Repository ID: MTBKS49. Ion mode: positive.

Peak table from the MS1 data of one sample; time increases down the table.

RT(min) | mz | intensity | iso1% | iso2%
18.42 | 377.841 | 5.3e1 | - | -
18.42 | 255.855 | 5.3e1 | - | -
18.43 | 263.863 | 3.9e1 | - | -
18.43 | 384.840 | 1.1e2 | - | -
18.43 | 342.814 | 5.1e1 | - | -
18.43 | 144.966 | 4.0e1 | - | -
18.43 | 376.839 | 3.5e1 | - | -
18.43 | 340.812 | 3.5e1 | - | -
18.44 | 139.986 | 9.4e1 | - | -
18.44 | 487.744 | 6.4e1 | - | -
18.44 | 142.994 | 5.1e1 | - | -
18.44 | 403.754 | 4.7e1 | - | -
18.44 | 404.756 | 4.7e1 | - | -
18.45 | 384.843 | 9.9e1 | - | -
18.45 | 388.846 | 5.8e1 | - | -
18.45 | 493.739 | 3.8e1 | - | -
18.45 | 605.642 | 3.2e1 | 58 | -
18.46 | 383.841 | 1.2e2 | - | -
18.47 | 345.899 | 3.7e1 | - | -
18.47 | 444.764 | 3.2e1 | - | -
18.48 | 339.815 | 5.9e1 | - | -
18.49 | 341.811 | 6.0e1 | - | -
18.49 | 379.837 | 5.7e1 | - | -
18.49 | 188.977 | 3.0e1 | - | -
18.49 | 485.745 | 5.4e1 | - | -
18.51 | 138.974 | 5.1e1 | - | -
18.51 | 297.083 | 5.0e1 | - | -
18.52 | 385.840 | 7.1e1 | - | -
18.52 | 117.962 | 6.1e1 | - | -
18.52 | 387.845 | 3.5e1 | - | -
18.53 | 185.986 | 3.5e1 | - | -
18.54 | 259.856 | 7.8e1 | - | -
18.54 | 381.838 | 7.2e1 | - | -
18.54 | 118.944 | 4.5e1 | - | -
18.54 | 303.869 | 3.2e1 | - | -
18.54 | 336.816 | 3.2e1 | - | -
18.54 | 256.860 | 4.9e1 | - | -
18.54 | 340.818 | 4.7e1 | - | -
18.54 | 146.955 | 3.6e1 | - | -
18.55 | 139.964 | 9.5e1 | - | -
18.55 | 178.992 | 3.4e1 | - | -
18.56 | 483.733 | 3.8e1 | - | -
18.56 | 255.855 | 3.2e1 | - | -
18.57 | 401.757 | 3.5e1 | - | -
18.58 | 337.816 | 3.3e1 | - | -
18.59 | 489.741 | 5.8e1 | - | -
18.59 | 491.740 | 5.6e1 | - | -
18.59 | 103.961 | 3.2e1 | - | -
18.60 | 376.841 | 3.6e1 | - | -
18.61 | 344.816 | 4.6e1 | - | -
18.61 | 493.753 | 3.9e1 | - | -
18.61 | 185.990 | 3.5e1 | - | -
18.62 | 140.956 | 6.1e1 | - | -
18.63 | 343.814 | 4.8e1 | - | -
18.64 | 488.740 | 4.3e1 | - | -
18.65 | 117.962 | 5.3e1 | - | -
18.65 | 486.740 | 3.8e1 | - | -
18.65 | 248.865 | 3.5e1 | - | -
18.65 | 407.751 | 3.0e1 | - | -
18.65 | 140.953 | 5.2e1 | - | -
18.65 | 403.747 | 4.2e1 | - | -
18.66 | 341.814 | 6.2e1 | - | -
18.66 | 339.815 | 5.0e1 | - | -
18.66 | 263.868 | 3.7e1 | - | -
18.67 | 378.840 | 4.4e1 | - | -
18.68 | 297.085 | 6.9e1 | - | -
18.68 | 379.838 | 4.8e1 | - | -
18.68 | 144.965 | 4.4e1 | - | -
18.68 | 256.860 | 4.1e1 | - | -
18.70 | 491.748 | 5.5e1 | - | -
18.72 | 484.740 | 4.3e1 | - | -
18.72 | 177.056 | 3.2e1 | - | -
18.73 | 147.944 | 7.8e1 | - | -
18.73 | 377.840 | 4.5e1 | - | -
18.73 | 257.858 | 3.8e1 | - | -
18.74 | 139.988 | 1.2e2 | - | -
18.74 | 126.966 | 3.1e1 | - | -
18.75 | 339.820 | 5.8e1 | - | -
18.75 | 399.751 | 3.3e1 | - | -
18.75 | 248.862 | 3.2e1 | - | -
18.76 | 138.973 | 3.3e1 | - | -
18.76 | 387.839 | 3.0e1 | - | -
18.77 | 489.749 | 5.2e1 | - | -
18.78 | 381.838 | 5.9e1 | - | -
18.80 | 345.814 | 5.7e1 | - | -
18.82 | 488.739 | 3.8e1 | - | -
18.82 | 146.952 | 3.4e1 | - | -
18.82 | 384.837 | 7.8e1 | - | -
18.82 | 149.935 | 4.7e1 | - | -
18.84 | 281.052 | 6.5e1 | - | -
18.84 | 343.813 | 6.2e1 | - | -
18.84 | 188.978 | 3.4e1 | - | -
18.85 | 342.814 | 6.0e1 | - | -
18.86 | 381.842 | 6.2e1 | - | -
18.86 | 339.815 | 5.6e1 | - | -
18.87 | 380.842 | 8.1e1 | - | -
18.87 | 100.966 | 3.0e1 | - | -
18.87 | 382.837 | 8.2e1 | - | -
18.87 | 118.948 | 3.7e1 | - | -
18.87 | 103.963 | 3.6e1 | - | -
18.87 | 401.752 | 3.5e1 | - | -
18.88 | 137.965 | 5.0e1 | - | -
18.88 | 345.814 | 4.2e1 | - | -
18.89 | 347.811 | 3.4e1 | - | -
18.89 | 302.860 | 3.4e1 | - | -
18.90 | 300.865 | 4.8e1 | - | -
18.90 | 258.883 | 3.9e1 | - | -
18.91 | 379.838 | 5.0e1 | - | -
18.91 | 488.752 | 3.7e1 | - | -
18.92 | 117.960 | 4.2e1 | - | -
18.93 | 118.943 | 4.8e1 | - | -
18.93 | 117.936 | 4.3e1 | - | -
18.93 | 259.860 | 3.7e1 | - | -
18.95 | 491.752 | 5.2e1 | - | -
18.95 | 342.815 | 5.1e1 | - | -
18.96 | 147.949 | 6.7e1 | - | -
18.96 | 246.862 | 3.5e1 | - | -
18.97 | 341.816 | 6.0e1 | - | -
18.97 | 117.938 | 4.3e1 | - | -
18.97 | 337.820 | 3.0e1 | - | -
18.98 | 382.842 | 8.3e1 | - | -
18.98 | 345.809 | 4.7e1 | - | -
18.98 | 135.946 | 3.1e1 | - | -
19.01 | 149.026 | 3.2e1 | - | -
19.01 | 485.744 | 3.0e1 | - | -
19.02 | 142.990 | 7.5e1 | - | -
19.02 | 344.807 | 3.4e1 | - | -
19.03 | 140.955 | 4.0e1 | - | -
19.04 | 118.946 | 3.6e1 | - | -
19.04 | 340.820 | 3.6e1 | - | -
19.04 | 490.743 | 3.1e1 | - | -
19.05 | 379.840 | 3.6e1 | - | -
19.06 | 297.086 | 6.5e1 | - | -
19.07 | 345.814 | 4.8e1 | - | -
19.07 | 187.979 | 3.2e1 | - | -
19.08 | 125.967 | 4.8e1 | - | -
19.08 | 344.814 | 4.7e1 | - | -
19.08 | 259.856 | 3.1e1 | - | -
19.09 | 147.949 | 6.3e1 | - | -
19.09 | 185.990 | 3.6e1 | - | -
19.09 | 144.964 | 4.0e1 | - | -
19.09 | 258.881 | 3.9e1 | - | -
19.12 | 248.863 | 3.2e1 | - | -
19.13 | 381.843 | 3.8e1 | - | -
19.13 | 146.956 | 3.4e1 | - | -
19.14 | 339.818 | 5.5e1 | - | -
19.14 | 117.960 | 3.7e1 | - | -
19.14 | 337.818 | 3.1e1 | - | -
19.15 | 489.750 | 4.7e1 | - | -
19.15 | 403.746 | 3.4e1 | - | -
19.15 | 343.810 | 4.5e1 | - | -
19.15 | 117.935 | 4.3e1 | - | -
19.16 | 338.809 | 3.1e1 | - | -
19.17 | 149.939 | 4.8e1 | - | -
19.17 | 385.837 | 3.9e1 | - | -
19.18 | 186.956 | 1.1e2 | - | -
19.18 | 488.738 | 3.4e1 | - | -
19.19 | 380.842 | 6.4e1 | - | -
19.19 | 144.967 | 4.6e1 | - | -
19.19 | 344.814 | 3.9e1 | - | -
19.19 | 378.846 | 3.7e1 | - | -
19.19 | 388.840 | 3.4e1 | - | -
19.19 | 185.987 | 3.2e1 | - | -
19.20 | 384.840 | 6.0e1 | - | -
19.20 | 281.052 | 5.9e1 | - | -
19.20 | 300.868 | 3.3e1 | - | -
19.20 | 493.762 | 3.3e1 | - | -
19.22 | 223.064 | 4.2e1 | - | -
19.23 | 383.843 | 6.0e1 | - | -
19.23 | 342.810 | 4.2e1 | - | -
19.23 | 155.970 | 3.5e1 | - | -
19.24 | 142.991 | 8.3e1 | - | -
19.26 | 281.056 | 4.4e1 | - | -
19.26 | 491.747 | 3.5e1 | - | -
19.26 | 159.968 | 4.1e1 | - | -
19.27 | 146.958 | 3.3e1 | - | -
19.28 | 340.814 | 3.6e1 | - | -
19.29 | 140.953 | 4.8e1 | - | -
19.29 | 185.991 | 3.5e1 | - | -
19.30 | 339.815 | 5.1e1 | - | -
19.31 | 159.965 | 4.1e1 | - | -
19.33 | 377.841 | 3.2e1 | - | -
19.34 | 146.955 | 3.8e1 | - | -
19.34 | 118.947 | 3.0e1 | - | -
19.37 | 182.966 | 1.3e2 | - | -
19.37 | 342.814 | 4.7e1 | - | -
19.37 | 188.978 | 3.2e1 | - | -
19.38 | 117.961 | 5.4e1 | - | -
19.39 | 380.839 | 5.3e1 | - | -
19.40 | 144.966 | 3.6e1 | - | -
19.41 | 187.979 | 3.4e1 | - | -
19.42 | 125.969 | 4.5e1 | - | -
19.43 | 149.931 | 3.9e1 | - | -
19.43 | 177.055 | 3.3e1 | - | -
